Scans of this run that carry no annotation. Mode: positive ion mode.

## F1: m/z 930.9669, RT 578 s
mz:117.1338 ab:88
mz:389.4003 ab:127
mz:447.4625 ab:175
mz:505.5288 ab:133
mz:563.5908 ab:203
mz:621.6569 ab:134
mz:679.7225 ab:159
mz:737.7821 ab:184
mz:795.8482 ab:156
mz:853.9119 ab:98
mz:928.0621 ab:110
mz:928.4949 ab:231
mz:928.9945 ab:377
mz:930.9768 ab:999

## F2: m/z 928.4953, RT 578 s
mz:87.0774 ab:656
mz:117.1351 ab:512
mz:447.4640 ab:553
mz:505.5278 ab:554
mz:563.5948 ab:723
mz:621.6575 ab:656
mz:679.7165 ab:591
mz:680.7262 ab:409
mz:737.7800 ab:542
mz:795.8464 ab:503
mz:853.9102 ab:529
mz:908.4645 ab:418
mz:911.9763 ab:418
mz:928.4949 ab:999

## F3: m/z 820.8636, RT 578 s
mz:99.1172 ab:132
mz:117.1347 ab:117
mz:157.1809 ab:161
mz:337.2320 ab:90
mz:763.7913 ab:88
mz:764.4769 ab:84
mz:765.1581 ab:109
mz:797.8779 ab:134
mz:798.8527 ab:98
mz:816.8565 ab:86
mz:818.3907 ab:207
mz:818.8250 ab:79
mz:818.8854 ab:325
mz:820.8621 ab:999

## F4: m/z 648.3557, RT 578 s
mz:337.2339 ab:999
mz:338.2363 ab:121
mz:648.3543 ab:360

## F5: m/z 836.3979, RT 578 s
mz:117.1342 ab:109
mz:337.2310 ab:81
mz:663.7844 ab:78
mz:664.7925 ab:130
mz:665.7915 ab:81
mz:783.1572 ab:123
mz:783.8327 ab:133
mz:784.1717 ab:138
mz:784.8561 ab:96
mz:833.4220 ab:180
mz:833.8829 ab:116
mz:833.9278 ab:144
mz:834.4212 ab:88
mz:836.3940 ab:999

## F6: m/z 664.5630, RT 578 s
mz:171.1490 ab:200
mz:189.2009 ab:182
mz:201.2029 ab:178
mz:325.2556 ab:247
mz:365.2070 ab:413
mz:405.4261 ab:382
mz:406.4279 ab:215
mz:527.4482 ab:184
mz:527.4877 ab:999
mz:528.4877 ab:259
mz:661.5788 ab:229
mz:662.5714 ab:188
mz:662.9053 ab:215
mz:664.5723 ab:598

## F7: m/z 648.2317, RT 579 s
mz:337.1692 ab:999
mz:338.1732 ab:120
mz:646.5459 ab:46
mz:648.2348 ab:373

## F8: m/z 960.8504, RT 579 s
mz:87.0604 ab:63
mz:447.3833 ab:53
mz:679.5834 ab:45
mz:794.6442 ab:36
mz:872.7499 ab:81
mz:932.8264 ab:40
mz:956.8635 ab:48
mz:956.9105 ab:37
mz:957.3303 ab:41
mz:957.3785 ab:37
mz:957.8403 ab:80
mz:958.3789 ab:118
mz:958.8715 ab:205
mz:960.8513 ab:999

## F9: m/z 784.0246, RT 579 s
mz:81.0468 ab:67
mz:87.0589 ab:118
mz:175.1703 ab:72
mz:206.1826 ab:53
mz:305.9309 ab:71
mz:313.2711 ab:67
mz:496.4249 ab:69
mz:496.9224 ab:66
mz:554.4816 ab:79
mz:781.3534 ab:153
mz:781.6970 ab:217
mz:782.0316 ab:190
mz:782.3718 ab:241
mz:784.0241 ab:999

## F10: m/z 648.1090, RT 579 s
mz:117.0892 ab:38
mz:157.1033 ab:30
mz:215.1479 ab:38
mz:233.1732 ab:43
mz:254.9585 ab:30
mz:337.1044 ab:999
mz:338.1093 ab:176
mz:389.2394 ab:34
mz:447.2925 ab:35
mz:505.3322 ab:44
mz:621.4119 ab:32
mz:648.1072 ab:644

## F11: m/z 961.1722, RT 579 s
mz:117.0926 ab:42
mz:337.1071 ab:71
mz:389.2563 ab:48
mz:621.4161 ab:46
mz:679.4745 ab:48
mz:853.5858 ab:60
mz:957.1915 ab:49
mz:957.6910 ab:57
mz:958.1879 ab:145
mz:958.6880 ab:215
mz:959.1620 ab:51
mz:959.2070 ab:73
mz:959.6564 ab:425
mz:961.1680 ab:999

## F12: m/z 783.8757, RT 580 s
mz:81.0296 ab:46
mz:87.0415 ab:51
mz:99.0822 ab:59
mz:117.0926 ab:67
mz:203.1258 ab:48
mz:325.2249 ab:49
mz:583.3897 ab:52
mz:737.4974 ab:71
mz:780.5320 ab:52
mz:781.1801 ab:70
mz:781.5363 ab:176
mz:781.8876 ab:169
mz:782.2266 ab:282
mz:783.8770 ab:999

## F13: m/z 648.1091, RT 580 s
mz:99.0807 ab:66
mz:117.0905 ab:68
mz:186.1257 ab:40
mz:215.1477 ab:46
mz:247.8299 ab:37
mz:273.1875 ab:39
mz:305.8733 ab:38
mz:325.2162 ab:40
mz:337.1046 ab:999
mz:338.1085 ab:104
mz:380.2480 ab:35
mz:646.1118 ab:40
mz:646.4318 ab:60
mz:648.1077 ab:994

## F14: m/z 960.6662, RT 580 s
mz:117.0901 ab:46
mz:563.3843 ab:26
mz:564.3801 ab:26
mz:679.4514 ab:34
mz:737.5074 ab:29
mz:795.5442 ab:37
mz:853.5844 ab:34
mz:911.6293 ab:39
mz:957.1641 ab:44
mz:957.6837 ab:53
mz:958.1860 ab:105
mz:958.6417 ab:39
mz:958.6971 ab:119
mz:960.6675 ab:999

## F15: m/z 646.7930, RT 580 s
mz:81.0309 ab:59
mz:99.0793 ab:117
mz:115.0742 ab:55
mz:117.0903 ab:189
mz:157.1248 ab:49
mz:175.1317 ab:69
mz:186.1230 ab:139
mz:244.1645 ab:59
mz:247.8271 ab:53
mz:337.1044 ab:999
mz:380.2428 ab:51
mz:389.2561 ab:57
mz:447.2944 ab:67
mz:505.3241 ab:82

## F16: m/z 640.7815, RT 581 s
mz:81.0294 ab:390
mz:117.0910 ab:476
mz:175.1306 ab:457
mz:247.8297 ab:409
mz:248.1577 ab:330
mz:325.2054 ab:488
mz:337.1045 ab:659
mz:389.2537 ab:349
mz:409.2654 ab:384
mz:505.3289 ab:377
mz:637.4294 ab:380
mz:638.0969 ab:999
mz:638.4306 ab:932
mz:638.7628 ab:619

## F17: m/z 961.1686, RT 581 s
mz:87.0444 ab:21
mz:117.0928 ab:16
mz:563.3849 ab:21
mz:621.4222 ab:20
mz:679.4623 ab:21
mz:737.5075 ab:20
mz:795.5410 ab:21
mz:957.1803 ab:30
mz:957.6733 ab:52
mz:958.1888 ab:179
mz:958.6911 ab:134
mz:959.1906 ab:104
mz:959.6591 ab:338
mz:961.1688 ab:999

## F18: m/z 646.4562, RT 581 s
mz:81.0306 ab:199
mz:117.0909 ab:132
mz:175.1321 ab:163
mz:215.1432 ab:178
mz:247.8309 ab:121
mz:267.1782 ab:160
mz:305.8688 ab:106
mz:337.1044 ab:999
mz:380.2519 ab:101
mz:409.2725 ab:122
mz:447.2979 ab:369
mz:563.3782 ab:130
mz:621.4179 ab:125
mz:646.4553 ab:123

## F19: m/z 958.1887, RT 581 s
mz:99.0800 ab:150
mz:302.2077 ab:120
mz:389.2490 ab:95
mz:447.2930 ab:105
mz:505.3375 ab:102
mz:563.3758 ab:84
mz:621.4140 ab:80
mz:679.4566 ab:128
mz:680.4597 ab:99
mz:737.5002 ab:217
mz:795.5441 ab:83
mz:853.5894 ab:96
mz:911.6354 ab:84
mz:958.1874 ab:999

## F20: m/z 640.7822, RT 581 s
mz:117.0907 ab:261
mz:185.1188 ab:159
mz:215.1486 ab:172
mz:247.8263 ab:206
mz:325.1975 ab:209
mz:337.1048 ab:361
mz:389.2525 ab:191
mz:409.2638 ab:243
mz:438.2844 ab:251
mz:447.2931 ab:202
mz:638.0918 ab:634
mz:638.4271 ab:999
mz:638.7622 ab:372
mz:639.0944 ab:230

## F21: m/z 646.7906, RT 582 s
mz:99.0798 ab:188
mz:117.0914 ab:273
mz:175.1315 ab:149
mz:186.1236 ab:168
mz:302.2126 ab:120
mz:337.1061 ab:999
mz:389.2479 ab:146
mz:409.2692 ab:119
mz:438.2881 ab:118
mz:447.2939 ab:185
mz:505.3359 ab:170
mz:563.3803 ab:117
mz:621.4211 ab:164
mz:646.7924 ab:149

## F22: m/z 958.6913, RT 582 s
mz:117.0912 ab:225
mz:175.1328 ab:364
mz:313.2008 ab:216
mz:447.2898 ab:227
mz:505.3365 ab:385
mz:563.3826 ab:515
mz:621.4167 ab:565
mz:622.4175 ab:239
mz:679.4614 ab:411
mz:737.5051 ab:455
mz:795.5489 ab:285
mz:853.5862 ab:302
mz:911.6358 ab:276
mz:958.6919 ab:999

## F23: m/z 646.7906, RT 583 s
mz:81.0305 ab:225
mz:99.0800 ab:241
mz:117.0904 ab:256
mz:175.1313 ab:174
mz:186.1239 ab:209
mz:215.1446 ab:264
mz:247.8289 ab:174
mz:267.1778 ab:290
mz:337.1029 ab:999
mz:438.2856 ab:147
mz:447.2954 ab:241
mz:563.3809 ab:160
mz:621.4212 ab:257
mz:646.7892 ab:284

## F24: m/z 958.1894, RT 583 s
mz:117.0895 ab:168
mz:175.1305 ab:126
mz:389.2531 ab:169
mz:447.2964 ab:136
mz:505.3329 ab:203
mz:563.3795 ab:189
mz:621.4168 ab:261
mz:679.4565 ab:293
mz:737.5027 ab:233
mz:738.5024 ab:146
mz:795.5425 ab:227
mz:853.5815 ab:261
mz:956.2203 ab:161
mz:958.1878 ab:999

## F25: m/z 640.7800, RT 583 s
mz:81.0311 ab:511
mz:117.0903 ab:710
mz:175.1324 ab:459
mz:215.1484 ab:451
mz:247.8283 ab:407
mz:267.1773 ab:422
mz:409.2707 ab:462
mz:447.2911 ab:433
mz:563.3732 ab:392
mz:621.4222 ab:476
mz:638.0918 ab:912
mz:638.4307 ab:999
mz:638.7583 ab:436
mz:639.0983 ab:511

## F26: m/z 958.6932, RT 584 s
mz:175.1335 ab:117
mz:389.2511 ab:91
mz:447.2969 ab:111
mz:505.3372 ab:134
mz:563.3737 ab:142
mz:621.4193 ab:119
mz:679.4626 ab:128
mz:737.5014 ab:162
mz:795.5495 ab:121
mz:853.5889 ab:109
mz:956.2078 ab:95
mz:956.7172 ab:75
mz:957.1743 ab:163
mz:958.6920 ab:999

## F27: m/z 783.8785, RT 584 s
mz:87.0435 ab:70
mz:99.0795 ab:93
mz:305.8799 ab:35
mz:363.9189 ab:45
mz:409.2644 ab:34
mz:438.7927 ab:42
mz:467.3069 ab:46
mz:583.3875 ab:42
mz:641.9431 ab:34
mz:781.2212 ab:52
mz:781.5422 ab:67
mz:781.8929 ab:102
mz:782.2208 ab:159
mz:783.8759 ab:999

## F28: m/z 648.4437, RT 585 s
mz:117.0904 ab:26
mz:186.1256 ab:28
mz:244.1667 ab:23
mz:247.8319 ab:38
mz:267.1763 ab:24
mz:305.8738 ab:26
mz:337.1049 ab:157
mz:338.1099 ab:28
mz:447.2941 ab:25
mz:505.3364 ab:25
mz:621.4208 ab:28
mz:646.4577 ab:31
mz:646.7936 ab:28
mz:648.4442 ab:999

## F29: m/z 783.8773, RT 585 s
mz:87.0439 ab:32
mz:117.0891 ab:32
mz:157.1212 ab:37
mz:325.2173 ab:43
mz:409.2679 ab:40
mz:496.3355 ab:42
mz:525.3536 ab:47
mz:737.5064 ab:45
mz:780.5992 ab:39
mz:781.2086 ab:51
mz:781.5444 ab:65
mz:781.8862 ab:164
mz:782.2217 ab:153
mz:783.8761 ab:999

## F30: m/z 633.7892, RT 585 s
mz:81.0314 ab:259
mz:87.0457 ab:300
mz:99.0794 ab:524
mz:108.0853 ab:736
mz:115.0742 ab:307
mz:117.0906 ab:999
mz:137.1073 ab:413
mz:175.1319 ab:473
mz:215.1524 ab:406
mz:224.1702 ab:234
mz:233.1738 ab:527
mz:235.1612 ab:238
mz:273.1922 ab:203
mz:447.2979 ab:292

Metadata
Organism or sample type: Homo sapiens
Instrument: maXis
Study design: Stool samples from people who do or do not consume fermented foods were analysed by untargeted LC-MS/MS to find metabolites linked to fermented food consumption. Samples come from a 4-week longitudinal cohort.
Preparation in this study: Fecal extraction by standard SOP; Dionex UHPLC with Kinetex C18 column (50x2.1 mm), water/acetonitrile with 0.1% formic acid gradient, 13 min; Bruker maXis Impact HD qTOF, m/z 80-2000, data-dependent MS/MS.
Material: feces
Study: Danone fermentation study
MassIVE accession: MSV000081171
